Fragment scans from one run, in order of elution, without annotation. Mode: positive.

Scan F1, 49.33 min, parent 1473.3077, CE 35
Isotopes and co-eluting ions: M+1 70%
1269.610 = 100; 1415.270 = 28

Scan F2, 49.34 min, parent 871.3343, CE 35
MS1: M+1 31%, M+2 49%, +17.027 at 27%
449.245 = 3; 469.362 = 2; 498.507 = 4; 545.473 = 3; 559.993 = 2; 564.313 = 6
596.566 = 4; 613.394 = 36; 649.086 = 3; 650.570 = 4; 667.304 = 5; 680.295 = 8
695.608 = 2; 698.386 = 5; 706.545 = 3; 724.423 = 36; 740.679 = 4; 741.882 = 39
742.531 = 100; 789.975 = 3; 795.418 = 2; 796.358 = 16; 809.448 = 7; 816.002 = 2
827.282 = 12; 835.474 = 2; 852.673 = 11; 853.456 = 40

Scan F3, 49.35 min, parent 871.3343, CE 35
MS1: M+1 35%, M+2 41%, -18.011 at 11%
436.208 = 2; 442.184 = 4; 502.323 = 2; 520.474 = 4; 563.058 = 3; 564.410 = 5
595.452 = 2; 598.283 = 2; 613.408 = 22; 662.802 = 2; 667.397 = 2; 680.547 = 5
693.368 = 2; 706.588 = 3; 723.952 = 5; 724.554 = 24; 725.406 = 3; 742.325 = 100
743.258 = 3; 783.143 = 3; 796.408 = 6; 801.352 = 2; 809.645 = 4; 827.309 = 6
839.185 = 3; 852.861 = 11; 853.626 = 16; 854.513 = 4

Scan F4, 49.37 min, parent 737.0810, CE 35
271.092 = 100; 313.268 = 1; 413.242 = 1; 431.133 = 1; 433.104 = 4; 475.145 = 2
489.254 = 5; 501.202 = 2; 519.211 = 56; 651.176 = 12; 693.241 = 2; 719.170 = 4

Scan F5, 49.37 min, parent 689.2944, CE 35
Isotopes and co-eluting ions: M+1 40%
234.151 = 42; 249.029 = 17; 265.075 = 69; 282.067 = 16; 297.163 = 100; 309.107 = 20
327.359 = 23; 363.390 = 16; 380.406 = 58; 381.113 = 18; 407.013 = 38; 415.115 = 22
431.379 = 30; 446.166 = 47; 453.332 = 44; 494.953 = 22; 501.145 = 26; 511.578 = 38
574.878 = 21; 603.491 = 46; 618.136 = 25; 624.567 = 28; 640.884 = 19; 644.543 = 37
645.441 = 49; 653.425 = 30; 670.582 = 64; 671.390 = 59

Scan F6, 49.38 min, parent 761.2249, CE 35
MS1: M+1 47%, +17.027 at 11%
271.300 = 28; 313.202 = 47; 331.020 = 21; 355.205 = 35; 381.311 = 34; 409.025 = 61
419.405 = 13; 433.388 = 14; 439.261 = 12; 451.352 = 15; 494.973 = 24; 507.291 = 11
517.231 = 18; 542.997 = 12; 547.727 = 25; 563.551 = 20; 577.508 = 16; 599.463 = 11
637.571 = 11; 639.397 = 39; 657.088 = 26; 665.702 = 13; 674.852 = 38; 693.009 = 11
699.222 = 30; 717.338 = 34; 737.542 = 31; 742.883 = 100

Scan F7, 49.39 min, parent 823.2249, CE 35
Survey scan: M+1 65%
271.085 = 65; 313.229 = 1; 337.169 = 2; 433.239 = 11; 475.211 = 2; 501.272 = 2
519.194 = 100; 557.233 = 3; 574.675 = 1; 575.394 = 7; 779.289 = 1; 804.778 = 3
805.454 = 3

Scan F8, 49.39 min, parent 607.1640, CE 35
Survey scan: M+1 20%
271.083 = 100; 433.198 = 6; 444.990 = 1; 588.325 = 1

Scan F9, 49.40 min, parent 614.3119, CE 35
274.955 = 8; 303.213 = 8; 307.106 = 8; 387.102 = 8; 396.962 = 10; 407.302 = 9
434.988 = 23; 438.303 = 14; 449.690 = 10; 451.379 = 12; 467.403 = 16; 485.393 = 26
490.593 = 8; 509.481 = 9; 514.168 = 22; 539.940 = 17; 541.285 = 11; 548.500 = 16
549.345 = 28; 566.323 = 9; 568.138 = 8; 578.580 = 10; 587.842 = 8; 594.014 = 10
595.375 = 32; 596.437 = 100; 597.312 = 14; 604.602 = 8

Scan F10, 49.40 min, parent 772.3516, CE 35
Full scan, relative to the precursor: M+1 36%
233.258 = 9; 353.342 = 23; 364.315 = 34; 406.235 = 32; 433.095 = 14; 492.348 = 15
499.254 = 12; 566.207 = 20; 572.450 = 10; 575.319 = 13; 580.169 = 15; 594.363 = 30
595.480 = 32; 605.486 = 14; 611.277 = 9; 622.275 = 27; 626.158 = 18; 643.512 = 22
654.542 = 36; 672.627 = 14; 675.374 = 28; 696.468 = 15; 724.387 = 100; 726.712 = 10
729.393 = 18; 753.613 = 13; 754.436 = 45; 755.807 = 25

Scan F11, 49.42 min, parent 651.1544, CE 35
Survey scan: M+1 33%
271.112 = 100; 313.260 = 1; 403.245 = 3; 433.119 = 5; 475.262 = 2; 501.171 = 1
519.171 = 58; 565.112 = 6

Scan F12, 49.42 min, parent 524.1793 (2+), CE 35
162.033 = 1; 179.075 = 5; 274.186 = 1; 308.163 = 11; 377.230 = 1; 386.360 = 3
395.208 = 4; 399.294 = 3; 408.242 = 8; 413.139 = 2; 422.279 = 2; 441.784 = 14
449.314 = 3; 450.793 = 100; 459.824 = 95; 477.636 = 1; 486.768 = 26; 515.325 = 15
593.300 = 5; 611.388 = 2; 722.289 = 5; 730.170 = 1; 731.233 = 1; 740.273 = 13
741.074 = 1; 742.328 = 2; 748.213 = 4; 771.227 = 3

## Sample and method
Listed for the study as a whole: Petroselinum crispum, blank sample
Instrument: LTQ-FT (Thermo Fisher Scientific)
Run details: organism: Petroselinum crispum; cultivar: Paramount; treatment: cultivation shelf grown; tissue: root
Title: LC-MS analysis of parsley
